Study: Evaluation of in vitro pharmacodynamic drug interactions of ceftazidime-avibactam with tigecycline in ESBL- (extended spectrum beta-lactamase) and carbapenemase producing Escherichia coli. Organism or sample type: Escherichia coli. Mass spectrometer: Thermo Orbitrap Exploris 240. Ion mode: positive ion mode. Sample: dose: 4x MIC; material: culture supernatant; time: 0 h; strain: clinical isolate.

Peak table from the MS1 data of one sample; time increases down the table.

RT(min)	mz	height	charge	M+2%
1.68	427.255	7.8e5	-	-
1.68	367.185	7.6e5	-	-
1.68	412.244	7.3e5	-	-
1.68	478.254	6.9e5	-	-
1.68	84.043	6.9e5	-	-
1.68	285.181	6.8e5	-	-
1.68	450.223	6.8e5	-	-
1.68	378.201	6.7e5	-	-
1.68	430.254	6.7e5	-	-
1.68	273.127	6.2e5	-	-
1.68	347.180	5.9e5	-	-
1.69	360.191	6.8e6	1	-
1.69	247.111	6.0e6	-	-
1.69	197.128	5.9e6	1	-
1.69	183.091	5.8e6	-	-
1.69	324.192	5.6e6	-	-
1.69	225.123	5.3e6	-	-
1.69	295.111	5.2e6	-	-
1.69	72.081	4.9e6	-	-
1.69	328.186	4.3e6	-	-
1.69	390.202	4.2e6	-	-
1.69	211.108	3.8e6	-	-
1.69	261.090	3.4e6	-	-
1.69	201.123	3.4e6	-	-
1.69	123.055	3.3e6	-	-
1.69	183.113	3.1e6	-	-
1.69	338.207	2.8e6	-	-
1.69	290.113	2.6e6	-	-
1.69	244.137	2.6e6	-	-
1.69	570.349	2.5e6	1	-
1.69	326.171	2.5e6	-	-
1.69	424.244	2.4e6	-	-
1.69	600.396	2.3e6	1	-
1.69	370.197	2.2e6	-	-
1.69	330.202	2.0e6	-	-
1.69	372.213	2.0e6	-	-
1.69	782.501	2.0e6	-	-
1.69	699.464	1.9e6	-	-
1.69	452.217	1.9e6	-	-
1.69	408.213	1.8e6	-	-
1.69	277.154	1.8e6	-	-
1.69	242.150	1.6e6	-	-
1.69	371.229	1.6e6	-	-
1.69	235.108	1.5e6	-	-
1.69	365.170	1.5e6	-	-
1.69	60.044	1.4e6	-	-
1.69	364.184	1.3e6	-	-
1.69	187.108	1.3e6	-	-
1.69	167.081	1.1e6	-	-
1.69	287.160	1.1e6	-	-
1.69	215.118	1.0e6	-	-
1.69	157.097	1.0e6	-	-
1.69	228.134	1.0e6	-	-
1.69	233.095	9.9e5	-	-
1.69	351.191	9.7e5	-	-
1.69	468.281	9.4e5	-	-
1.69	657.417	9.3e5	-	-
1.69	380.158	8.9e5	-	-
1.69	686.400	8.6e5	-	-
1.69	231.113	8.4e5	-	-
1.69	634.380	7.0e5	-	-
1.69	365.207	6.8e5	-	-
1.69	249.123	6.6e5	-	-
1.69	254.150	5.8e5	-	-
1.71	620.365	4.5e6	1	-
1.71	229.118	2.6e6	-	-
1.71	572.365	2.6e6	1	-
1.71	443.323	2.3e6	-	-
1.71	683.433	2.2e6	1	-
1.71	669.417	2.0e6	-	-
1.71	685.449	2.0e6	-	-
1.71	552.375	1.8e6	1	-
1.71	455.322	1.8e6	-	-
1.71	126.055	1.6e6	-	-
1.71	482.297	1.4e6	-	-
1.71	618.351	1.1e6	-	-
1.71	337.223	9.4e5	-	-
1.71	310.212	9.4e5	-	-
1.71	249.159	9.2e5	-	-
1.71	150.091	8.6e5	-	-
1.71	388.207	6.2e5	-	-
1.72	185.092	6.5e6	-	-
1.72	276.134	1.8e6	-	-
1.72	473.242	9.9e5	-	-
1.72	169.133	7.4e5	-	-
1.72	344.243	5.8e5	-	-
1.74	227.102	4.9e6	1	-
1.74	209.092	2.9e6	1	-
1.74	245.194	1.5e6	-	-
1.74	245.177	1.0e6	-	-
1.74	303.155	9.0e5	-	-
1.74	683.469	6.1e5	-	-
1.74	245.196	5.8e5	-	-
1.75	406.197	4.6e6	1	-
1.75	382.139	3.6e6	1	-
1.75	687.501	2.4e6	-	-
1.75	782.537	1.9e6	1	-
1.75	784.553	1.8e6	1	-
1.75	246.183	1.4e6	-	-
1.75	245.192	1.1e6	-	-
1.75	364.129	1.1e6	-	-
1.75	650.375	1.0e6	-	-
1.75	226.118	8.3e5	-	-
1.75	626.317	7.0e5	-	-
1.77	768.522	2.1e6	1	-
1.77	330.238	1.6e6	-	-
1.77	615.359	1.0e6	-	-
1.77	881.606	1.0e6	1	-
1.77	589.436	1.0e6	-	-
1.77	756.522	8.3e5	1	-
1.77	330.229	7.7e5	-	-
1.77	156.113	5.9e5	-	-
1.78	459.260	1.3e6	-	-
1.78	220.118	1.2e6	-	-
1.78	247.193	1.0e6	-	-
1.78	129.066	9.7e5	-	-
1.78	351.155	8.2e5	-	-
1.78	175.108	6.4e5	-	-
1.80	385.197	6.7e6	1	-
1.80	629.374	2.0e6	1	-
1.80	560.401	1.5e6	1	-
1.80	158.081	1.4e6	-	-
1.80	369.165	1.2e6	-	-
1.80	516.339	8.5e5	1	-
1.80	505.302	7.3e5	-	-
1.82	120.081	1.5e6	-	-
1.82	176.092	1.3e6	-	-
1.82	130.050	1.1e6	-	-
1.82	663.359	8.8e5	1	-
1.82	245.128	7.2e5	-	-
1.82	228.418	6.9e5	-	-
1.82	483.260	5.9e5	-	-
1.83	360.158	5.1e6	1	-
1.83	272.160	3.0e6	1	-
1.83	604.336	2.3e6	1	-
1.83	227.081	2.0e6	-	-
1.83	643.438	1.3e6	-	-
1.83	192.102	1.2e6	-	-
1.83	638.321	8.7e5	-	-
1.83	71.085	6.5e5	-	-
1.85	419.181	1.4e6	1	-
1.85	179.118	1.2e6	-	-
1.85	602.285	1.0e6	1	-
1.85	76.039	6.8e5	-	-
1.85	352.132	6.3e5	-	-
1.86	489.273	2.3e6	1	-
1.86	137.107	1.9e6	-	-
1.86	122.073	1.8e6	-	-
1.86	479.263	9.2e5	1	-
1.86	167.118	7.9e5	-	-
1.86	523.258	6.0e5	-	-
1.88	101.107	2.0e6	-	-
1.88	149.107	1.1e6	-	-
1.88	691.450	8.8e5	1	-
1.88	378.148	7.0e5	-	-
1.88	125.107	5.8e5	-	-
1.89	323.139	1.9e6	-	-
1.89	212.103	1.1e6	-	-
1.89	400.255	8.7e5	-	-
1.91	463.289	1.9e6	1	-
1.91	195.076	1.5e6	-	-
1.91	667.401	6.0e5	1	-
1.92	320.124	5.2e6	1	-
1.92	122.096	4.2e6	-	-
1.92	105.070	3.9e6	1	-
1.92	302.113	2.2e6	1	-
1.92	510.328	1.5e6	-	-
1.92	564.302	7.2e5	-	-
1.92	315.210	7.2e5	-	-
1.92	246.153	6.9e5	-	-
1.92	503.216	6.3e5	-	-
1.94	473.275	2.3e6	1	-
1.94	487.312	1.7e6	1	-
1.94	473.296	9.2e5	-	-
1.94	521.296	7.5e5	-	-
1.94	471.281	6.3e5	-	-
1.94	429.234	5.9e5	-	-
1.95	227.103	3.4e6	1	-
1.95	471.244	2.3e6	1	-
1.95	378.238	1.2e6	-	-
1.95	582.312	1.2e6	1	-
1.95	507.242	1.1e6	-	-
1.95	590.329	1.0e6	1	-
1.95	681.417	9.6e5	1	-
1.95	558.349	6.7e5	-	-
1.95	469.229	6.0e5	-	-
1.97	584.365	5.3e6	1	-
1.97	245.149	4.9e6	-	-
1.97	340.186	4.0e6	1	-
1.97	171.149	1.1e6	-	-
1.97	492.289	8.3e5	-	-
1.97	175.086	8.0e5	-	-
1.97	305.170	8.0e5	-	-
1.97	251.141	7.0e5	-	-
1.99	201.160	7.3e5	-	-
1.99	244.202	6.2e5	-	-
2.02	587.384	8.3e5	-	-
2.02	346.143	7.3e5	-	-
2.03	298.176	1.2e6	-	-
2.03	273.127	8.9e5	-	-
